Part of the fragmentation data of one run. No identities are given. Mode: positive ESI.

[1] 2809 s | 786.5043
strong (>30%): 645.5519
medium (5-30%): 601.5547 688.5447 743.5890 768.8069
weak (<5%): 184.0211 663.6667

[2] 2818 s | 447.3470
strong (>30%): 141.0820 289.0858
medium (5-30%): 85.0842 99.0591 148.9301 288.2859 307.1721

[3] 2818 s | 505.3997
strong (>30%): 460.4273 473.4120 487.3880
medium (5-30%): 321.2530 386.2319 401.2460 420.2603 431.2062 445.2132 446.3964 447.3088 459.4846 462.2442 463.1316 470.3619 472.5285 488.3827 496.8308
weak (<5%): 191.0824 251.2140 362.2059 390.4094 400.3806 420.9579 442.5134

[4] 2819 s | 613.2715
strong (>30%): 327.2455 596.2022
medium (5-30%): 223.2622 239.2579 340.0446 474.5757 481.1252 541.5446 550.5685 594.9228
weak (<5%): 454.9928 565.2686

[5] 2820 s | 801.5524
strong (>30%): 742.7061 783.7202
medium (5-30%): 183.9434 342.3462 398.3199 415.3022 443.5034 459.2545 511.4010 520.5154 576.5433 603.2589 631.7354 664.7543 703.4877 716.5562 726.1171 732.5343 757.5394 758.6086 766.7986 784.5492
weak (<5%): 203.0406 337.0124 537.2347 593.4282

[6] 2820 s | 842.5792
strong (>30%): 184.0727 198.9736
medium (5-30%): 199.9769 216.9829 339.2885 538.2610 625.5167
weak (<5%): 207.9977 510.2042

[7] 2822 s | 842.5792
strong (>30%): 198.9720 625.6000 783.5011
medium (5-30%): 538.3043 586.4139 657.6638 666.5122 688.5215 750.3894 757.6345 782.5956 824.6671
weak (<5%): 509.1996 537.4240 560.2629 701.6863 713.5314 784.7692 797.5840 808.8900 825.8193

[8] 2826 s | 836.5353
strong (>30%): 651.5675
medium (5-30%): 650.5778 738.6174 749.4712
weak (<5%): 649.6189

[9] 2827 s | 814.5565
strong (>30%): 796.5466
medium (5-30%): 207.9603 505.1913 629.5990 647.6310 673.7228 691.6511 716.5540 727.4871 754.7164 771.5582
weak (<5%): 531.3878 607.7206

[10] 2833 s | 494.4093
strong (>30%): 438.3682 439.2665
medium (5-30%): 312.1077 370.4237 453.0988 462.3632 476.3707 477.3147

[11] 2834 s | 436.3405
strong (>30%): 323.9794 419.3271 436.3346
medium (5-30%): 311.2576 377.4379 379.2678 391.8567

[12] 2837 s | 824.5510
strong (>30%): 217.8755 309.0203 429.5249 483.4480 569.4906 682.5453 722.5509 761.4908 765.6871 768.5077 770.8252 796.4935
medium (5-30%): 195.7655 351.2181 606.3665 662.4053 763.5436 806.4711

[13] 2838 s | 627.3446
strong (>30%): 339.2396 340.2494 341.2822 342.2667
medium (5-30%): 269.1972 270.2198 343.1801 609.5390 610.3951

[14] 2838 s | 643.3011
strong (>30%): 643.2980
medium (5-30%): 319.1828 361.4275 363.3483 394.3212 413.3707 469.5240 489.5602 543.5985 559.4432 570.0056 580.1987 625.3262
weak (<5%): 181.0253 317.2608 321.0084 326.3506 359.2955 391.2522 494.2909 583.5212 624.4402

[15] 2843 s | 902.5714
strong (>30%): 717.6195 804.5608 814.9036 815.6428 817.8046 843.5521
medium (5-30%): 243.1697 283.3533 402.3488 423.3928 476.4116 479.3860 525.4341 604.5063 623.5955 647.6273 648.4165 683.2089 685.6770 716.6724 718.6287 735.3301 743.7189 758.5083 782.4840 794.4545 800.4944 816.5070 822.6860 842.5485 857.0024 859.0022 870.6761 873.5908 884.6782 885.7362

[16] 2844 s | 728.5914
strong (>30%): 547.5775 548.5459 566.5909
medium (5-30%): 546.5720 549.6635 550.5694 564.6040 565.5659
weak (<5%): 265.2424

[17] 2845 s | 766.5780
strong (>30%): 625.5848
medium (5-30%): 341.3055
weak (<5%): 267.2549

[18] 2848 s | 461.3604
strong (>30%): 141.0293 155.1171 289.0981 303.1010 307.1888 321.2272
medium (5-30%): 85.0497 99.0900 149.0677 443.4401
weak (<5%): 167.0392

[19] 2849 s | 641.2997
strong (>30%): 147.1865 483.2701 585.3853 622.8111 623.4478

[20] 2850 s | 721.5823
strong (>30%): 184.0328 333.3492 463.3987 556.5804 581.2780 612.7033 623.5562
medium (5-30%): 165.9436 243.1864 436.3439 666.3241 703.4564

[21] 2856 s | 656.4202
strong (>30%): 611.3813

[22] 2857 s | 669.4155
strong (>30%): 193.1765 411.3047 460.7329 481.3872 483.4504 521.4333 599.2880
medium (5-30%): 311.3671 389.4304 429.1403 551.4636 564.5258 625.4931 650.5945 651.9984

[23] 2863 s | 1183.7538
strong (>30%): 549.3687 681.6389 881.1686 917.5435 1123.9183 1161.8633 1165.7115
medium (5-30%): 309.0172 327.3422 446.5150 532.1255 533.4494 540.2290 577.5690 794.7091 812.5459 830.4187 872.4697 912.8383 921.3186 1042.7510 1066.5957 1166.9419

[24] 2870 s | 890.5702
strong (>30%): 286.9715 651.7335 803.6776 872.7633
medium (5-30%): 288.0486 344.3998 452.3107 470.3765 521.5564 552.3341 562.4485 566.6978 572.4650 576.4758 585.4921 599.3755 606.4294 623.5949 627.5521 628.3889 629.7122 630.7175 648.4002 661.6372 672.2538 683.3109 707.5350 720.4530 792.5703 805.5698 806.6515 830.5964 831.4004 832.4882 873.7242 881.6350

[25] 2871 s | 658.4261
strong (>30%): 500.2418 501.2445
medium (5-30%): 444.1791 445.1820 499.2378 556.3042 557.3068

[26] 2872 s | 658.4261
strong (>30%): 613.4515
medium (5-30%): 204.1527 283.1498 486.4382 523.8139 557.2682 560.5930 565.0725 594.7466 595.5516 599.6874 639.7375 640.6284 641.6120
weak (<5%): 172.1960 275.3225

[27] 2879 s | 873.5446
strong (>30%): 569.4817 578.6716 613.5288 688.7307 787.5251 813.6943 814.6793 855.7205
medium (5-30%): 245.1218 251.1756 265.2595 283.2831 327.3580 413.3783 476.3433 524.5287 530.7808 531.4094 536.0897 549.4480 601.3989 607.5403 617.6677 649.2186 720.5244 733.6598 735.5892 753.6450 754.5703 757.0405 786.6071 807.7429 817.3978 831.5729 852.7346 856.6115

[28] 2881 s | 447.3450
strong (>30%): 141.0292 289.1032
medium (5-30%): 149.0002 307.1624

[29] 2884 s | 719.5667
strong (>30%): 184.0519 595.4478
medium (5-30%): 480.2650 573.7824 602.2864 622.0092 630.7306 701.4913 702.3357
weak (<5%): 340.0794 500.1076

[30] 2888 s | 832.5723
strong (>30%): 183.9815
medium (5-30%): 185.0115 186.0374 647.5215 745.5720
weak (<5%): 625.5770 832.5823

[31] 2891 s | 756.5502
strong (>30%): 183.9702 697.5986
medium (5-30%): 184.9847 214.0794 294.2860 364.2822 574.7939 593.7066 632.4940 698.6489 700.4584 738.6157
weak (<5%): 521.6964 573.4244

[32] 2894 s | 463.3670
strong (>30%): 141.1306 290.1671 291.1712 304.2478 305.1948 351.2434 380.3983 445.3864 446.4308
medium (5-30%): 100.1371 142.1066 143.1518 149.0680 150.0008 155.1611 156.1583 157.1844 171.0308 208.0535 209.1407 289.1887 295.1055 303.1320 308.1703 309.2909 322.3113 323.3401 333.0255 338.2413 365.4418 375.3556 381.8156 391.4470 403.3963 417.2800 447.4006

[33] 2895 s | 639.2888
strong (>30%): 450.1332 451.1298 639.2892
medium (5-30%): 99.0262 100.0295 101.0219 147.1165 148.1198 260.9742 449.1303
weak (<5%): 133.1009 159.0203 161.1321 181.0079 189.1631 197.0026 198.9975 223.0513 255.0232 261.9770 262.9683 370.1678 371.1630 393.0675 394.0710 395.0658

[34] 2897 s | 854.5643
strong (>30%): 184.0171 767.5083 795.5404
medium (5-30%): 671.5419 794.5920
weak (<5%): 287.0343

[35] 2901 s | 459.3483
strong (>30%): 376.2719 442.3207 459.3457
medium (5-30%): 170.0741 206.0028 320.3731 443.2886
weak (<5%): 254.2579 377.3382

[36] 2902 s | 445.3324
strong (>30%): 362.2209 428.2860
medium (5-30%): 170.0063 205.9909 429.1609
weak (<5%): 240.2525 242.1924

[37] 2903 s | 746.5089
strong (>30%): 364.2358 383.2636
medium (5-30%): 728.7151

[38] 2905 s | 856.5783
strong (>30%): 183.9833 671.5153 769.4574
medium (5-30%): 207.9127 286.9361 551.5792 649.6002 758.6957 797.5593 838.7090

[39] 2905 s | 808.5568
strong (>30%): 184.0727
medium (5-30%): 185.0766 194.9938 207.9963 212.0676 298.3169 300.9151 393.6515 407.7015 461.3508 483.3370 546.3383 561.9897 564.8318 655.9025 805.8528
weak (<5%): 652.1505 805.2134 805.2564

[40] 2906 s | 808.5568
strong (>30%): 184.0400 623.6307
medium (5-30%): 208.0630 238.1281 421.3007 466.5055 482.2791 663.5542 667.5320 699.2614 710.6405 721.4563 762.5576 772.6991 790.6135
weak (<5%): 480.3739

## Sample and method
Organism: Mus musculus
MS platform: LTQ Orbitrap Velos
Study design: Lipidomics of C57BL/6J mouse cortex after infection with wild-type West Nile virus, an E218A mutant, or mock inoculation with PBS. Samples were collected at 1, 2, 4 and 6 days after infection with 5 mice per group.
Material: brain cortex
Treatment: mock (PBS)
Method: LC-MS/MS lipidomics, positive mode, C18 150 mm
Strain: C57BL/6J
Extract: MPLEx chloroform/methanol, lipid phase
Time: 4 days
Study: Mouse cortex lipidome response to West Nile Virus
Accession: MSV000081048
